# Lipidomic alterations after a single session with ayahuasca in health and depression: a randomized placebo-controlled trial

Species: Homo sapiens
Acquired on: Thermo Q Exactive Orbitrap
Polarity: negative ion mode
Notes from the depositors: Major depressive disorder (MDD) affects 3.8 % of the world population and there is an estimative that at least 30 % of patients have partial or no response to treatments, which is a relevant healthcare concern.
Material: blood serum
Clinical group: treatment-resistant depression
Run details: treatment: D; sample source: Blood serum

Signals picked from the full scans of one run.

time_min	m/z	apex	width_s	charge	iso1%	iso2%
13.26	258.984	3.0e5	47	-	-	-
13.26	489.270	2.4e5	14	-	-	-
13.26	437.027	2.3e5	9	-	-	-
13.26	365.956	2.2e5	12	-	-	-
13.26	141.024	2.1e5	9	-	-	-
13.27	493.339	4.1e5	12	-	-	-
13.27	334.918	2.6e5	21	-	-	-
13.27	225.038	2.6e5	7	-	-	-
13.27	416.920	2.2e5	11	-	-	-
13.27	203.093	2.0e5	13	-	-	-
13.27	207.066	2.0e5	10	-	-	-
13.27	141.053	1.9e5	4	-	-	-
13.27	257.212	1.8e5	5	-	-	-
13.28	178.978	4.2e5	49	-	-	-
13.28	208.935	3.3e5	19	-	-	-
13.28	937.897	2.2e5	11	-	-	-
13.28	101.061	2.2e5	9	-	-	-
13.28	405.213	2.2e5	6	-	-	-
13.28	251.054	2.0e5	6	-	-	-
13.28	376.196	1.8e5	9	-	-	-
13.29	203.009	3.2e5	15	-	-	-
13.29	678.958	3.2e5	12	-	-	-
13.31	254.961	4.2e5	19	-	-	-
13.31	318.995	3.7e5	14	-	-	-
13.31	216.989	3.1e5	13	-	-	-
13.31	424.952	2.9e5	12	-	-	-
13.31	127.040	2.4e5	35	-	-	-
13.31	250.982	2.3e5	22	-	-	-
13.31	516.935	2.1e5	12	-	-	-
13.31	297.008	2.1e5	5	-	-	-
13.31	522.969	1.8e5	4	-	-	-
13.31	269.176	1.5e5	6	-	-	-
13.32	709.022	3.0e5	17	-	-	-
13.32	358.946	2.7e5	11	-	-	-
13.32	194.989	2.6e5	5	-	-	-
13.32	183.033	2.3e5	17	-	-	-
13.32	492.962	2.2e5	4	-	-	-
13.32	560.989	2.0e5	12	-	-	-
13.32	217.020	1.6e5	5	-	-	-
13.33	169.051	3.5e5	14	-	-	-
13.33	385.002	3.1e5	22	-	-	-
13.33	613.002	2.9e5	10	-	-	-
13.33	376.954	2.8e5	14	-	-	-
13.33	328.885	2.6e5	7	-	-	-
13.33	418.969	2.4e5	12	-	-	-
13.33	199.061	2.4e5	22	-	-	-
13.33	314.928	2.1e5	10	-	-	-
13.33	196.952	1.9e5	24	-	-	-
13.33	357.156	1.7e5	7	-	-	-
13.34	129.976	2.6e5	15	-	-	-
13.34	425.053	2.5e5	29	-	-	-
13.34	449.098	2.1e5	16	-	-	-
13.34	452.940	1.9e5	7	-	-	-
13.34	455.014	1.9e5	9	-	-	-
13.34	216.985	1.7e5	8	-	-	-
13.34	399.203	1.6e5	8	-	-	-
13.35	866.591	3.3e5	20	-	-	-
13.35	286.003	2.6e5	21	-	-	-
13.35	523.331	2.6e5	5	-	-	-
13.35	412.950	2.3e5	6	-	-	-
13.35	658.952	1.6e5	9	-	-	-
13.37	178.943	3.8e5	16	-	-	-
13.37	367.997	3.4e5	9	-	-	-
13.37	173.957	3.1e5	17	-	-	-
13.37	205.962	3.0e5	13	-	-	-
13.37	303.040	3.0e5	7	-	-	-
13.37	389.077	2.9e5	32	-	-	-
13.37	623.976	2.6e5	13	-	-	-
13.37	704.007	2.5e5	6	-	-	-
13.37	576.945	2.4e5	7	-	-	-
13.37	434.980	2.0e5	7	-	-	-
13.37	228.205	1.9e5	6	-	-	-
13.37	500.939	1.6e5	7	-	-	-
13.38	209.004	4.0e5	14	-	-	-
13.38	428.915	3.7e5	14	-	-	-
13.38	342.949	2.9e5	10	-	-	-
13.38	257.052	2.5e5	35	-	-	-
13.38	819.592	2.3e5	29	-	-	-
13.38	260.946	2.2e5	7	-	-	-
13.38	122.061	2.2e5	18	-	-	-
13.38	618.298	2.0e5	4	-	-	-
13.38	412.896	1.9e5	6	-	-	-
13.38	141.009	1.8e5	6	-	-	-
13.38	241.057	1.6e5	3	-	-	-
13.39	373.011	4.2e5	18	-	-	-
13.39	688.988	3.4e5	10	-	-	-
13.39	213.077	3.3e5	114	-	-	-
13.39	434.948	3.2e5	18	-	-	-
13.39	483.001	3.1e5	15	-	-	-
13.39	301.166	2.1e5	10	-	-	-
13.39	396.931	2.0e5	9	-	-	-
13.39	340.987	1.8e5	6	-	-	-
13.39	336.952	1.8e5	8	-	-	-
13.40	541.973	4.3e5	17	-	-	-
13.40	188.972	2.9e5	7	-	-	-
13.40	386.983	2.4e5	4	-	-	-
13.40	270.975	2.2e5	6	-	-	-
13.40	174.955	1.8e5	7	-	-	-
13.42	193.962	3.2e5	33	-	-	-
13.42	383.014	3.1e5	27	-	-	-
13.42	580.969	3.1e5	7	-	-	-
13.42	509.005	3.1e5	9	-	-	-
13.42	610.996	3.0e5	11	-	-	-
13.42	351.016	2.8e5	17	-	-	-
13.42	510.967	2.8e5	4	-	-	-
13.42	189.980	2.6e5	23	-	-	-
13.42	256.946	2.5e5	14	-	-	-
13.42	189.007	2.4e5	21	-	-	-
13.42	361.187	1.7e5	6	-	-	-
13.43	361.990	2.6e5	17	-	-	-
13.43	657.958	2.6e5	6	-	-	-
13.43	617.958	2.4e5	5	-	-	-
13.43	377.989	1.4e5	5	-	-	-
13.44	224.993	3.9e5	24	-	-	-
13.44	519.031	2.9e5	17	-	-	-
13.44	462.969	2.7e5	7	-	-	-
13.44	433.019	2.4e5	7	-	-	-
13.44	234.976	2.2e5	22	-	-	-
13.44	371.208	1.7e5	12	-	-	-
13.45	672.935	4.1e5	10	-	-	-
13.45	524.023	3.9e5	11	-	-	-
13.45	636.975	3.8e5	6	-	-	-
13.45	427.002	3.7e5	10	-	-	-
13.45	416.974	3.5e5	15	-	-	-
13.45	738.960	3.5e5	10	-	-	-
13.45	498.966	3.4e5	15	-	-	-
13.45	814.944	3.4e5	9	-	-	-
13.45	830.921	3.2e5	11	-	-	-
13.45	255.949	2.9e5	7	-	-	-
13.45	516.951	2.6e5	16	-	-	-
13.45	832.912	2.1e5	7	-	-	-
13.45	503.024	2.0e5	13	-	-	-
13.45	570.927	2.0e5	6	-	-	-
13.45	194.928	1.9e5	4	-	-	-
13.46	510.918	3.5e5	11	-	-	-
13.46	590.939	3.3e5	11	-	-	-
13.46	219.999	3.2e5	21	-	-	-
13.46	748.920	3.0e5	10	-	-	-
13.46	618.977	2.9e5	16	-	-	-
13.46	361.980	2.7e5	10	-	-	-
13.46	336.967	2.7e5	14	-	-	-
13.46	492.959	1.9e5	8	-	-	-
13.46	763.013	1.6e5	18	-	-	-
13.48	157.036	3.2e5	13	-	-	-
13.48	217.020	3.0e5	19	-	-	-
13.48	732.945	2.8e5	8	-	-	-
13.48	301.002	2.7e5	23	-	-	-
13.48	525.019	2.6e5	12	-	-	-
13.48	173.082	1.6e5	10	-	-	-
13.49	344.038	4.2e5	11	-	-	-
13.49	518.965	3.7e5	12	-	-	-
13.49	542.992	3.5e5	15	-	-	-
13.49	174.992	3.4e5	30	-	-	-
13.49	552.970	3.1e5	10	-	-	-
13.49	206.980	2.9e5	15	-	-	-
13.49	425.040	2.8e5	11	-	-	-
13.49	494.224	2.6e5	13	-	-	-
13.49	473.276	2.5e5	15	-	-	-
13.49	502.988	2.4e5	12	-	-	-
13.49	700.979	2.0e5	6	-	-	-
13.49	522.256	1.5e5	10	-	-	-
13.49	330.947	1.4e5	5	-	-	-
13.50	502.029	3.8e5	7	-	-	-
13.50	554.972	3.7e5	14	-	-	-
13.50	536.974	3.6e5	10	-	-	-
13.50	785.008	3.2e5	12	-	-	-
13.50	141.011	3.1e5	15	-	-	-
13.50	630.958	2.5e5	15	-	-	-
13.50	508.937	2.0e5	9	-	-	-
13.50	712.962	1.6e5	8	-	-	-
13.50	213.016	1.3e5	5	-	-	-
13.51	974.565	3.2e5	10	-	-	-
13.51	860.993	2.7e5	13	-	-	-
13.51	525.247	2.3e5	7	-	-	-
13.51	139.007	2.3e5	4	-	-	-
13.51	275.150	2.1e5	13	-	-	-
13.51	353.137	2.0e5	13	-	-	-
13.51	299.150	1.9e5	16	-	-	-
13.51	411.179	1.7e5	18	-	-	-
13.51	405.213	1.5e5	6	-	-	-
13.51	307.096	1.1e5	6	-	-	-
13.51	188.972	1.1e5	7	-	-	-
13.53	670.574	3.6e5	5	-	-	-
13.53	363.008	2.5e5	17	-	-	-
13.53	401.218	2.4e5	9	-	-	-
13.53	197.963	2.3e5	21	-	-	-
13.53	779.994	1.7e5	15	-	-	-
13.53	452.214	1.7e5	4	-	-	-
13.53	606.027	1.6e5	7	-	-	-
13.54	776.615	3.5e5	7	-	-	-
13.54	515.300	3.5e5	5	-	-	-
13.54	751.568	2.6e5	8	-	-	-
13.54	536.272	2.4e5	6	-	-	-
13.54	185.028	2.1e5	7	-	-	-
13.54	757.998	2.1e5	13	-	-	-
13.54	389.182	2.1e5	14	-	-	-
13.54	451.211	2.1e5	13	-	-	-
13.54	509.252	2.0e5	12	-	-	-
13.54	552.266	1.8e5	8	-	-	-
13.54	419.266	1.8e5	9	-	-	-
13.54	580.298	1.8e5	5	-	-	-
13.54	229.108	1.8e5	5	-	-	-
13.54	140.972	1.7e5	20	-	-	-
13.54	343.213	1.3e5	4	-	-	-
13.54	382.981	1.3e5	7	-	-	-
13.55	459.260	2.9e5	10	-	-	-
13.55	221.999	2.9e5	26	-	-	-
13.55	365.137	2.5e5	13	-	-	-
13.55	643.555	2.3e5	5	-	-	-
13.55	375.203	2.2e5	13	-	-	-
13.55	421.051	2.2e5	10	-	-	-
13.55	423.179	2.2e5	16	-	-	-
13.55	594.313	2.1e5	11	-	-	-
13.55	126.987	1.7e5	12	-	-	-
13.55	117.056	1.7e5	24	-	-	-
13.55	508.240	1.7e5	16	-	-	-
13.56	345.035	3.1e5	11	-	-	-
13.56	583.029	2.7e5	9	-	-	-
13.56	445.244	2.5e5	15	-	-	-
13.56	467.206	2.1e5	16	-	-	-
13.56	475.255	2.1e5	17	-	-	-
13.56	503.285	2.1e5	6	-	-	-
13.56	508.357	2.1e5	5	-	-	-
13.56	467.287	1.6e5	8	-	-	-
13.56	449.098	1.5e5	15	-	-	-
13.57	409.163	2.6e5	15	-	-	-
13.57	220.011	2.5e5	23	-	-	-
13.57	317.197	2.4e5	15	-	-	-
13.57	468.307	2.2e5	13	-	-	-
13.57	315.181	2.0e5	15	-	-	-
13.57	243.160	2.0e5	14	-	-	-
13.57	438.198	1.5e5	7	-	-	-
13.59	489.271	1.7e5	9	-	-	-
13.59	452.294	1.4e5	6	-	-	-
13.59	273.098	1.2e5	5	-	-	-
13.60	467.313	3.4e5	11	-	-	-
13.60	125.900	2.3e5	10	-	-	-
13.60	473.240	1.2e5	12	-	-	-
13.61	345.192	1.2e5	7	-	-	-
13.61	242.176	9.6e4	5	-	-	-
13.62	691.974	2.9e5	13	-	-	-
13.62	340.203	2.5e5	4	-	-	-
13.62	331.176	2.2e5	7	-	-	-
13.62	515.300	2.0e5	6	-	-	-
13.62	137.024	1.9e5	13	-	-	-
13.62	419.229	1.7e5	11	-	-	-
13.62	371.171	1.6e5	6	-	-	-
13.62	206.980	1.4e5	13	-	-	-
13.62	466.229	1.4e5	4	-	-	-
13.62	359.208	1.2e5	5	-	-	-
13.62	367.153	1.2e5	6	-	-	-
13.64	125.900	3.0e5	6	-	-	-
13.64	683.594	1.6e5	5	-	-	-
13.64	429.213	1.4e5	4	-	-	-
13.64	373.224	1.1e5	10	-	-	-
13.65	264.946	4.3e5	19	-	-	-
13.65	139.007	1.8e5	7	-	-	-
13.65	140.973	1.7e5	12	-	-	-
13.66	389.218	9.6e4	4	-	-	-
13.67	496.240	1.0e5	4	-	-	-
13.69	552.267	1.1e5	4	-	-	-
13.69	299.187	9.3e4	6	-	-	-
13.70	141.024	3.6e5	6	-	-	-
13.70	173.118	2.1e5	25	-	-	-
13.70	131.071	1.5e5	23	-	-	-
13.70	636.975	1.4e5	4	-	-	-
13.70	103.040	9.7e4	16	-	-	-
13.70	341.196	7.5e4	9	-	-	-
13.71	212.129	1.3e5	6	-	-	-
13.71	215.165	1.3e5	9	-	-	-
13.71	257.176	1.3e5	17	-	-	-
13.71	387.166	9.4e4	6	-	-	-
13.72	141.023	3.4e5	8	-	-	-
13.72	209.004	1.1e5	8	-	-	-
13.72	291.008	8.6e4	4	-	-	-
13.74	125.900	3.5e5	10	-	-	-
13.74	247.014	2.8e5	7	-	-	-
13.74	174.002	2.1e5	7	-	-	-
13.74	127.897	1.7e5	13	-	-	-
13.74	171.027	1.5e5	7	-	-	-
13.74	434.933	8.8e4	7	-	-	-
13.74	149.061	8.8e4	3	-	-	-
13.76	352.917	2.7e5	7	-	-	-
13.76	178.951	1.6e5	5	-	-	-
13.76	440.938	1.3e5	6	-	-	-
13.76	146.983	1.1e5	6	-	-	-
13.76	390.312	9.6e4	6	-	-	-
13.77	358.934	3.6e5	5	-	-	-
13.77	434.920	2.2e5	5	-	-	-
13.77	516.923	2.1e5	4	-	-	-
13.77	213.016	1.1e5	7	-	-	-
13.78	178.963	3.4e5	7	-	-	-
13.78	117.019	3.2e5	6	-	-	-
13.78	270.088	6.6e4	7	-	-	-
13.80	282.948	1.7e5	8	-	-	-
13.80	260.873	1.2e5	4	-	-	-
13.80	214.833	8.8e4	13	-	-	-
13.80	212.835	7.1e4	9	-	-	-
13.81	147.963	1.3e5	13	-	-	-
13.81	431.029	7.3e4	5	-	-	-
13.81	179.071	6.7e4	4	-	-	-
13.82	223.798	1.9e5	15	-	-	-
13.82	201.997	8.0e4	4	-	-	-
13.82	141.054	6.8e4	9	-	-	-
13.83	217.089	1.1e5	10	-	-	-
13.83	287.150	7.0e4	6	-	-	-
13.83	295.228	6.9e4	7	-	-	-
13.85	279.000	9.1e4	6	-	-	-
13.85	178.096	6.9e4	6	-	-	-
13.86	148.970	2.0e5	16	-	-	-
13.87	285.271	8.1e4	13	-	-	-
13.93	317.197	6.7e4	10	-	-	-
